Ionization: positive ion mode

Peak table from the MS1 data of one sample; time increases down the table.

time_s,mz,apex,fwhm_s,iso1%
381,144.983,4.1e0,3,-
382,102.510,5.1e0,4,-
382,110.019,2.6e1,26,-
383,137.958,3.0e0,5,-
383,115.967,1.9e1,7,-
384,156.973,1.7e1,9,-
384,100.010,6.1e0,4,-
386,453.785,3.0e0,3,-
387,100.507,1.8e1,8,-
387,177.061,2.0e0,5,-
387,241.885,1.3e1,8,-
387,130.008,1.1e1,3,-
388,154.988,1.7e1,6,-
388,143.040,6.1e0,4,-
389,865.409,3.0e0,5,-
389,145.940,1.7e1,3,-
389,945.400,2.0e0,5,-
390,117.933,8.1e0,6,-
390,112.515,6.1e0,5,-
390,109.988,3.0e0,5,-
391,187.955,4.1e0,6,-
391,124.950,3.0e0,5,-
391,110.520,4.1e0,6,-
392,313.887,2.0e0,5,-
392,184.986,1.7e1,3,-
394,112.017,3.5e1,23,-
394,154.992,1.4e1,3,-
394,306.868,5.1e0,3,-
395,100.508,1.6e1,6,-
395,159.972,1.6e1,6,-
395,111.988,1.5e1,5,-
395,145.927,1.2e1,4,-
395,112.014,3.0e1,5,-
395,176.976,9.1e0,5,-
396,145.935,1.6e1,4,-
396,169.982,1.5e1,3,-
396,117.956,1.1e1,3,-
396,973.230,2.0e0,4,-
396,838.258,2.0e0,4,-
396,801.313,6.7e0,4,-
397,549.304,2.6e1,5,-
398,111.982,2.0e1,8,-
398,156.971,1.3e1,3,-
398,113.018,7.1e0,6,-
398,100.010,6.1e0,5,-
398,187.949,5.1e0,3,-
398,234.958,3.0e0,5,-
398,241.884,2.0e1,4,-
398,217.878,2.0e0,4,-
399,549.296,1.9e1,3,-
399,102.129,4.1e0,3,-
399,109.520,3.0e0,6,-
399,102.014,6.1e0,7,-
400,148.971,3.0e0,4,-
400,159.962,1.7e1,3,-
400,130.007,1.1e1,7,-
400,102.504,2.0e0,7,-
401,112.958,1.5e1,5,-
402,158.002,2.2e1,4,-
402,143.956,1.3e1,3,-
402,139.988,1.7e1,7,-
403,137.989,4.8e0,4,-
403,117.979,2.6e0,5,-
403,112.019,3.0e1,5,-
403,100.509,1.9e1,4,-
404,115.964,2.3e1,13,-
404,126.963,9.1e0,2,-
404,171.146,4.1e0,7,-
404,159.128,3.0e0,5,-
405,111.987,2.7e1,4,-
405,159.965,1.3e1,5,-
405,111.520,1.5e1,11,-
405,113.016,8.1e0,4,-
405,275.907,4.1e0,5,-
406,169.977,1.6e1,6,-
406,184.986,1.4e1,4,-
406,112.514,1.1e1,3,-
406,131.970,9.1e0,4,-
406,110.513,4.1e0,3,-
407,187.958,1.0e1,3,-
407,153.002,4.1e0,5,-
407,182.981,1.2e1,6,-
408,128.028,2.0e0,5,-
409,241.884,1.3e1,4,-
409,236.945,7.1e0,5,-
409,163.100,2.0e0,6,-
410,114.973,2.0e1,3,-
410,143.961,1.6e1,8,-
410,110.522,3.0e0,5,-
410,128.028,2.0e0,5,-
411,114.967,1.1e1,5,-
411,153.987,6.1e0,4,-
411,144.989,4.1e0,4,-
412,158.003,2.2e1,6,-
412,121.961,2.0e0,5,-
413,171.991,1.8e1,3,-
414,100.508,2.0e1,19,-
414,111.516,1.2e1,4,-
414,622.215,4.1e0,3,-
414,110.517,5.1e0,7,-
